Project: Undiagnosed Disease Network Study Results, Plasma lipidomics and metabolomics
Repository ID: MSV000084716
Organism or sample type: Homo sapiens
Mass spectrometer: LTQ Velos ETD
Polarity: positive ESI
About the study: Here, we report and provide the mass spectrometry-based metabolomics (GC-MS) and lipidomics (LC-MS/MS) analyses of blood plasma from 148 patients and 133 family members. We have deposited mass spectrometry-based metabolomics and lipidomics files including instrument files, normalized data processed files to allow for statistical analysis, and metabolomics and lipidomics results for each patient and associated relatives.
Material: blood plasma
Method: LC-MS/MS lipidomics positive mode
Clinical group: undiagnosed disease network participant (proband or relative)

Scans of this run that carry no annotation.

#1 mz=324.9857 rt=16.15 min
[137.0390, 15] [163.0920, 4] [164.9461, 4] [193.1764, 11] [194.2000, 12] [197.1736, 4] [199.0906, 5] [210.1501, 4] [235.0962, 9] [238.0146, 10] [251.2741, 11] [264.1927, 5] [267.1042, 9] [268.1654, 12] [271.3060, 24] [279.7704, 5] [283.0580, 11] [283.8786, 10] [289.2687, 25] [289.9626, 6] [295.1725, 16] [307.2296, 100] [308.2570, 6]

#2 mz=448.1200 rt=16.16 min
[99.0180, 3] [147.0664, 6] [149.0448, 33] [150.0441, 14] [151.0413, 10] [153.1911, 3] [167.0551, 4] [210.0253, 3] [225.0542, 6] [226.0448, 6] [227.0408, 6] [327.9820, 7] [342.0174, 26] [343.0150, 50] [344.0156, 100] [345.9871, 4] [359.0338, 4] [360.0300, 20] [361.0261, 38] [362.0261, 82] [418.6740, 4] [431.2063, 4] [432.0849, 4]

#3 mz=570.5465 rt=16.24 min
[121.0370, 7] [123.0637, 6] [125.0642, 4] [135.1287, 8] [136.9823, 5] [145.0940, 3] [149.0989, 6] [153.0179, 5] [163.0666, 5] [207.2003, 3] [225.1686, 47] [226.1426, 3] [271.3209, 10] [272.2578, 100] [328.2924, 14] [371.2749, 8] [496.5049, 12] [552.5448, 8] [553.4927, 21]

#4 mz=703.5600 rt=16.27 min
[184.0518, 100] [185.0616, 27] [186.0263, 10] [684.4709, 4] [685.5568, 14]

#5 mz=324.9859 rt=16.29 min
[97.1293, 36] [113.0566, 4] [123.0281, 5] [125.1282, 26] [136.9276, 5] [140.1197, 8] [150.0778, 5] [236.2538, 22] [254.1182, 15] [264.0570, 6] [265.3073, 16] [266.3001, 5] [267.2385, 8] [269.1857, 7] [283.2843, 25] [284.0439, 4] [289.2873, 23] [306.3218, 20] [307.3307, 100] [308.0314, 12]

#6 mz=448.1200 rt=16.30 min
[133.8751, 3] [147.0656, 6] [149.0448, 30] [150.0438, 14] [151.0415, 17] [167.0555, 6] [169.0550, 3] [195.9225, 3] [224.0626, 3] [225.0505, 3] [226.0463, 4] [227.0386, 5] [310.9697, 3] [324.9628, 5] [327.9836, 9] [342.0171, 21] [343.0157, 40] [344.0153, 100] [345.9954, 3] [360.0288, 17] [361.0258, 37] [362.0259, 74] [432.0865, 6]

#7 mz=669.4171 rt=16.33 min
[116.0390, 19] [126.9947, 19] [212.8649, 20] [310.7802, 19] [349.1836, 18] [352.0813, 21] [358.8247, 23] [398.0586, 23] [424.2867, 24] [460.6945, 22] [499.2392, 100] [555.3029, 64] [559.1885, 19] [594.0920, 24]

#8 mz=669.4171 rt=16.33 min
[215.1286, 7] [221.2445, 10] [237.9279, 5] [284.2523, 11] [292.9135, 5] [309.2527, 5] [337.3143, 6] [353.4242, 5] [357.1146, 4] [389.1890, 8] [391.3379, 10] [407.2589, 10] [412.1908, 11] [429.4120, 5] [446.5189, 5] [481.2446, 6] [483.3983, 7] [484.5140, 5] [505.3202, 46] [531.5123, 8] [541.5958, 8] [542.5731, 6] [543.5347, 8] [544.6113, 40] [545.5403, 42] [555.7621, 4] [560.3004, 7] [583.4260, 8] [602.3447, 5] [607.5182, 5] [610.2913, 11] [611.3888, 100] [633.6398, 7] [640.1795, 9] [650.7515, 14] [652.6205, 27]

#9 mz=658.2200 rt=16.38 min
[163.0606, 7] [237.0795, 100] [238.0802, 31] [239.0762, 42] [311.0983, 5] [313.0956, 4]

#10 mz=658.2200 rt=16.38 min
[237.0448, 11] [238.0308, 4] [239.0320, 6] [608.2524, 11] [609.1059, 100]

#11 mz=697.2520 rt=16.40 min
[272.1857, 3] [369.2369, 6] [452.3987, 4] [470.8454, 4] [513.1807, 4] [514.3947, 12] [516.5131, 40] [517.5027, 25] [534.3694, 21] [535.5604, 12] [539.4430, 3] [637.2289, 7] [638.4943, 100] [665.1979, 3] [678.6887, 11] [679.6398, 11]

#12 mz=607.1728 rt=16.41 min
[147.0656, 4] [149.0448, 24] [163.0605, 100] [167.0555, 3] [181.0711, 21] [207.0323, 6] [221.0844, 11] [223.0271, 3] [225.0429, 21] [237.0794, 62] [239.0947, 3] [241.0377, 5] [281.0511, 33] [297.0457, 5] [299.0616, 24] [311.0980, 22] [341.0175, 6] [355.0700, 4] [359.0286, 5] [385.1165, 4] [415.0373, 3]

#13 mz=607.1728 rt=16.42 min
[132.9795, 7] [148.9870, 6] [163.0057, 81] [180.9656, 5] [206.9885, 4] [223.1085, 3] [237.0584, 100] [281.0555, 6] [311.0975, 83] [355.0556, 4] [385.0883, 75] [429.0555, 5]

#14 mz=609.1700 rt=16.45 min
[147.0653, 3] [149.0448, 23] [151.0416, 5] [163.0604, 100] [164.0600, 11] [165.0570, 22] [181.0710, 19] [182.0709, 3] [183.0677, 4] [207.0319, 4] [221.0841, 9] [225.0429, 17] [226.0436, 4] [227.0391, 6] [237.0794, 48] [238.0798, 10] [239.0763, 18] [241.0382, 3] [281.0512, 18] [282.0516, 8] [283.0484, 11] [299.0624, 12] [300.0629, 6] [301.0596, 11] [311.0983, 13] [312.0989, 6] [313.0952, 10] [343.0143, 4] [361.0256, 4] [387.1167, 3]

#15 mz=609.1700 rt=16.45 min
[132.9381, 9] [148.9036, 9] [162.9541, 100] [164.0079, 22] [164.9662, 29] [180.8927, 8] [206.8835, 5] [209.1060, 3] [222.9826, 4] [225.0056, 4] [236.9940, 86] [237.9737, 43] [239.0554, 52] [280.9811, 4] [281.9660, 4] [283.0546, 4] [310.9800, 71] [312.0222, 36] [312.9985, 64] [355.0002, 3] [385.0141, 44] [386.0377, 25] [387.0677, 70]

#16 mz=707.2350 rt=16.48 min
[124.9989, 4] [184.0731, 100] [185.0769, 28] [186.0777, 11] [352.0272, 3] [523.3574, 3] [524.5002, 19] [611.6828, 3] [648.4937, 20]

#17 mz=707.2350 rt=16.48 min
[183.9987, 49] [185.0705, 14] [186.0293, 6] [322.2372, 7] [385.3139, 5] [524.6091, 7] [566.2114, 4] [577.4033, 4] [582.4841, 7] [621.5607, 3] [647.6186, 11] [648.5648, 100] [651.3350, 8] [675.3378, 3] [688.6313, 5] [689.6001, 6]

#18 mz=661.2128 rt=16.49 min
[236.9483, 4] [237.9180, 4] [238.9835, 9] [240.0178, 4] [241.0096, 3] [611.3660, 4] [612.3698, 14] [613.0776, 100]

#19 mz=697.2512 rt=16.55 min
[237.1229, 16] [245.2598, 7] [310.2381, 19] [347.9547, 18] [353.9800, 4] [442.4340, 15] [489.4000, 15] [495.3420, 6] [504.7166, 11] [514.4972, 19] [516.4612, 49] [517.5989, 12] [525.3133, 6] [534.3909, 25] [535.3698, 24] [561.0944, 5] [567.3530, 5] [574.7545, 5] [589.5900, 4] [621.3347, 16] [634.5134, 19] [636.5599, 4] [638.4659, 100] [649.5977, 18] [662.6233, 10] [679.5945, 5]

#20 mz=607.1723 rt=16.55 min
[147.0653, 4] [149.0447, 20] [163.0603, 100] [181.0709, 21] [207.0317, 5] [221.0842, 9] [223.0275, 4] [225.0426, 18] [237.0792, 62] [239.0947, 4] [241.0377, 4] [281.0509, 31] [297.0465, 4] [299.0613, 22] [311.0978, 25] [341.0171, 6] [355.0690, 5] [359.0284, 4] [385.1168, 5]

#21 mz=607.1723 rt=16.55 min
[132.9774, 9] [149.0078, 8] [162.9553, 88] [180.9424, 6] [207.0266, 5] [223.0535, 4] [236.9950, 100] [280.9093, 5] [311.0339, 80] [355.0404, 5] [384.1264, 3] [385.0464, 77] [429.0234, 4] [502.9766, 4]

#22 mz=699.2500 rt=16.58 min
[237.1209, 11] [251.1692, 7] [268.3289, 14] [281.2567, 16] [297.1417, 22] [300.1803, 6] [355.1882, 100] [356.1985, 35] [370.0150, 6] [372.2610, 6] [395.6642, 18] [427.2787, 10] [443.2815, 22] [448.5370, 30] [483.4494, 5] [514.5593, 21] [516.6575, 5] [527.2658, 12] [529.6075, 37] [536.5557, 14] [551.3669, 9] [569.3082, 5] [578.1136, 42] [596.1536, 36] [597.5817, 5] [611.8271, 24] [621.4601, 12] [631.4301, 41] [638.4928, 36] [639.6413, 98] [640.5547, 31] [662.5880, 23] [666.9386, 34] [680.7592, 30] [681.8093, 3]

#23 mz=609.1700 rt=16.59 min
[147.0654, 5] [149.0447, 19] [151.0413, 4] [163.0604, 100] [164.0597, 9] [165.0570, 18] [181.0711, 19] [183.0673, 4] [207.0316, 5] [221.0833, 8] [225.0429, 18] [226.0430, 5] [227.0399, 7] [237.0793, 49] [238.0799, 9] [239.0758, 18] [281.0514, 17] [282.0509, 7] [283.0485, 13] [297.0452, 4] [299.0619, 13] [300.0634, 3] [301.0589, 11] [311.0988, 15] [312.0985, 6] [313.0959, 11] [341.0169, 3] [342.4236, 3] [357.0689, 3] [361.0255, 4]

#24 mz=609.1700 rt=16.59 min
[133.0026, 12] [133.9483, 3] [149.0931, 8] [162.9679, 100] [163.9125, 15] [164.9838, 26] [180.9825, 6] [206.9488, 6] [236.9942, 72] [238.1035, 19] [239.1297, 40] [281.0482, 5] [311.1267, 38] [312.0577, 21] [313.1519, 49] [385.1101, 36] [386.0658, 15] [387.0396, 46] [429.1929, 3] [430.9490, 5] [505.2136, 6] [573.5065, 5] [591.5848, 7] [592.3755, 4]

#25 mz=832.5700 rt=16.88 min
[183.9786, 100] [185.0138, 28] [186.1115, 8] [355.0621, 4] [451.2664, 3] [592.3843, 11] [604.3304, 9] [607.3576, 16] [634.3618, 4] [636.4265, 8] [772.5170, 3] [773.4769, 4] [815.6445, 4] [832.5712, 3]

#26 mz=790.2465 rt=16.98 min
[149.0448, 16] [167.0561, 3] [184.0732, 15] [207.0311, 4] [221.0838, 5] [223.0635, 14] [225.0424, 12] [237.0793, 72] [266.9990, 12] [281.0509, 33] [285.0096, 25] [299.0613, 28] [311.0985, 4] [341.0173, 42] [344.9788, 3] [355.0697, 100] [359.0285, 33] [371.1005, 8] [415.0376, 11] [429.0888, 15]

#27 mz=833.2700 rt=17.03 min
[184.1354, 35] [186.0195, 23] [237.0778, 24] [268.9837, 14] [300.1838, 9] [341.3779, 14] [356.1014, 67] [371.1432, 20] [400.9344, 15] [415.8632, 18] [429.0990, 27] [439.1953, 9] [470.5759, 25] [488.9136, 71] [490.0280, 100] [505.4924, 9] [563.2366, 13] [588.2714, 22] [627.5116, 11] [628.5257, 14] [638.1403, 26] [639.3381, 17] [654.1898, 16] [668.4476, 16] [685.2126, 14] [687.5165, 12] [710.1206, 17] [711.9694, 25] [713.6756, 18] [727.8535, 33] [742.0346, 57] [773.3325, 39] [784.3622, 26] [794.5939, 21] [814.8663, 21] [815.8733, 29]

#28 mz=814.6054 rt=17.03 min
[146.9817, 41] [184.0731, 95] [227.2192, 5] [228.2069, 5] [366.9960, 6] [377.9121, 5] [609.4866, 21] [611.9817, 5] [631.4700, 100] [685.2879, 5] [755.4714, 17] [761.2681, 5] [796.5775, 6]

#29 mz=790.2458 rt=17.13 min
[149.0449, 14] [184.0731, 57] [221.0840, 5] [223.0632, 20] [225.0427, 10] [237.0792, 60] [266.9978, 8] [281.0506, 30] [285.0092, 25] [286.2076, 3] [299.0614, 23] [341.0169, 33] [355.0696, 100] [359.0278, 27] [371.0987, 4] [415.0370, 10] [429.0859, 10]

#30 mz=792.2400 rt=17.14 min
[183.9984, 100] [281.0753, 10] [282.0099, 3] [283.0896, 8] [298.9743, 3] [340.9983, 3] [355.1079, 5] [356.0305, 6] [356.9788, 6] [371.0533, 5] [372.0336, 4] [373.1618, 5] [429.0923, 10] [430.1373, 5] [431.0460, 15] [446.1389, 4] [447.1902, 9] [503.0001, 12] [504.2057, 14] [505.0596, 29] [519.2379, 3] [521.1904, 4] [741.6698, 6] [743.0201, 35] [757.1683, 19]
